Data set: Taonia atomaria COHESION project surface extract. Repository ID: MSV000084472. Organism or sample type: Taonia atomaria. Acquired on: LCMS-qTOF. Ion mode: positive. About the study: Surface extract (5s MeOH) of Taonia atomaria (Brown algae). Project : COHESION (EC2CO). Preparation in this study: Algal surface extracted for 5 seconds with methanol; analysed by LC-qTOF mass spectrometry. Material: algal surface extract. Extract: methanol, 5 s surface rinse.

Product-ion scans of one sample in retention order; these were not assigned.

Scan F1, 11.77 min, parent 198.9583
46.9953(4) 61.0108(99) 64.0140(5) 73.0284(6) 106.9493(86) 108.9472(100) 154.9521(7) 156.9508(8) 196.9633(24) 198.9610(37)

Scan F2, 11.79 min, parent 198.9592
46.9953(6) 61.0108(100) 62.0186(55) 73.0277(6) 103.0214(8) 106.9491(77) 108.9470(99) 154.9530(4) 156.9500(5) 183.9371(5) 196.9626(22) 198.9610(39)

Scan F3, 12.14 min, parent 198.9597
46.9954(7) 61.0110(100) 62.0184(77) 73.0286(5) 106.9491(81) 108.9472(90) 154.9530(7) 156.9500(7) 196.9626(22) 198.9609(41)

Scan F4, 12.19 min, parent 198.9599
46.9956(6) 61.0109(100) 73.0287(8) 103.0211(8) 106.9494(84) 108.9472(94) 154.9531(5) 156.9505(7) 181.9401(4) 196.9628(21) 198.9613(37)

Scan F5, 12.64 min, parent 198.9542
46.9955(7) 61.0108(100) 62.0186(65) 64.0142(5) 71.0492(5) 73.0287(7) 103.0219(6) 106.9492(93) 108.9471(100) 154.9529(6) 156.9504(9) 196.9629(26)

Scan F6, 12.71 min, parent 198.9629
46.9952(6) 61.0109(96) 62.0187(69) 73.0282(6) 103.0215(7) 106.9494(83) 108.9470(100) 154.9527(7) 156.9503(7) 196.9628(19) 198.9609(34)

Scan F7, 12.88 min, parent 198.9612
46.9957(6) 61.0109(97) 63.0065(5) 73.0285(6) 103.0213(7) 106.9492(84) 108.9472(100) 156.9500(8) 183.9375(5) 196.9631(23) 198.9611(38)

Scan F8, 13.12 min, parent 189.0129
121.0283(15) 123.9641(12) 149.0232(100) 167.0337(14) 187.2245(5)

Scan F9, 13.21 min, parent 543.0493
89.0599(12) 133.0860(11) 210.9981(100) 212.0014(8)

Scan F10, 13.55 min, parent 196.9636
57.0701(4) 61.0109(84) 62.0187(51) 72.0810(6) 103.0215(5) 106.9494(100) 108.9472(53) 154.9522(6) 196.9634(38)

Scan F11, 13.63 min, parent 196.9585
46.9957(4) 61.0109(90) 62.0186(53) 72.0809(8) 103.0214(7) 106.9492(100) 108.9471(58) 154.9525(7) 156.9507(5) 181.9402(4)

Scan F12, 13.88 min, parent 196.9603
46.9955(5) 61.0108(84) 62.0187(62) 72.0811(9) 103.0212(8) 106.9491(100) 108.9471(61) 154.9526(10) 156.9507(5) 196.9632(35)

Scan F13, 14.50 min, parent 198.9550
46.9953(7) 61.0109(100) 62.0186(71) 73.0285(6) 103.0216(6) 106.9494(79) 108.9472(96) 154.9522(6) 156.9501(7) 196.9630(21)

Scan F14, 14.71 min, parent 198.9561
46.9952(5) 61.0109(100) 62.0188(59) 73.0283(6) 103.0216(6) 106.9493(73) 108.9470(99) 154.9525(6) 156.9505(7) 196.9635(25)

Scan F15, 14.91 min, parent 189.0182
121.0285(16) 123.9642(10) 149.0230(100) 150.0265(10)

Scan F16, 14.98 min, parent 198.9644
46.9952(6) 61.0109(92) 63.0263(5) 73.0283(7) 103.0213(8) 106.9493(80) 108.9471(100) 154.9519(7) 156.9502(6) 183.9375(5) 196.9628(25) 198.9607(39)

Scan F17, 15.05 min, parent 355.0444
57.0704(4) 73.0284(7) 189.0161(100) 190.0188(9) 217.0221(8)

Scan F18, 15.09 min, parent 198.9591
46.9954(5) 61.0109(91) 62.0187(58) 73.0291(5) 103.0212(5) 106.9491(78) 108.9471(100) 156.9500(9) 181.9392(4) 196.9634(23) 198.9612(40)

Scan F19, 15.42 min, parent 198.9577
46.9959(5) 61.0109(99) 62.0187(63) 73.0285(7) 103.0218(6) 106.9495(83) 108.9472(100) 154.9529(4) 156.9506(7) 183.9373(5) 196.9637(25) 198.9610(42)

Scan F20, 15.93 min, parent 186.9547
102.9944(7) 111.9993(10) 121.0285(14) 130.0102(21) 139.0154(45) 149.0232(100) 167.0347(8)

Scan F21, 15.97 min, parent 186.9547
84.9599(8) 102.9945(7) 111.9998(13) 121.0044(10) 121.0288(14) 130.0101(28) 137.9872(5) 139.0154(69) 149.0234(100) 165.9825(5) 167.0341(6)

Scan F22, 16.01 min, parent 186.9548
55.9347(4) 84.9598(16) 93.9882(4) 102.9943(11) 111.9997(12) 114.9710(5) 116.0131(4) 121.0047(14) 126.9687(4) 130.0104(28) 137.9872(9) 139.0155(72) 142.9668(4) 149.0235(100) 151.0256(4) 165.9833(11) 167.0339(6)
